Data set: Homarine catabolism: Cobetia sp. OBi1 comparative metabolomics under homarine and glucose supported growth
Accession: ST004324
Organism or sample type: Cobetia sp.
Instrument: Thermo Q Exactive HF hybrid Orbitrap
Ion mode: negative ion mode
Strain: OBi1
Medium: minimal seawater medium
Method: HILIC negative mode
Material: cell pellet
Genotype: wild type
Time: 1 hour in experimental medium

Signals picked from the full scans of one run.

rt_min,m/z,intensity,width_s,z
3.02,186.078,1.0e5,13,-
3.02,68.024,7.4e4,10,-
3.02,146.035,4.1e4,17,-
3.02,132.867,3.8e4,23,-
3.02,107.037,3.7e4,13,-
3.02,148.062,3.6e4,8,-
3.04,128.053,1.1e5,18,-
3.04,130.057,5.6e4,16,-
3.04,131.064,3.6e4,21,-
3.06,234.921,2.9e4,11,-
3.08,130.040,1.8e5,7,-
3.08,235.121,1.3e5,428,1
3.08,162.067,7.9e4,15,-
3.08,61.027,5.2e4,26,-
3.08,187.062,4.4e4,13,-
3.08,225.089,4.3e4,7,-
3.08,138.030,2.7e4,11,-
3.09,230.043,4.4e4,29,-
3.11,227.295,4.1e4,40,-
3.11,248.582,3.2e4,12,-
3.13,61.010,3.0e4,5,-
3.14,133.040,3.4e4,9,-
3.18,61.005,4.0e4,24,-
3.18,84.044,2.8e4,5,-
3.19,257.240,3.2e4,25,-
3.21,227.057,4.0e4,17,-
3.21,286.912,3.3e4,51,-
3.23,157.011,6.1e4,25,-
3.23,326.188,3.6e4,35,-
3.24,212.132,5.5e4,37,-
3.24,94.996,4.4e4,112,-
3.24,148.070,4.1e4,13,-
3.24,79.956,3.4e4,53,-
3.24,201.981,2.9e4,9,-
3.24,176.929,2.8e4,45,-
3.26,61.017,8.4e4,8,-
3.28,208.934,7.9e4,125,-
3.28,213.186,2.8e4,22,-
3.29,185.154,3.3e4,49,-
3.29,248.582,2.9e4,11,-
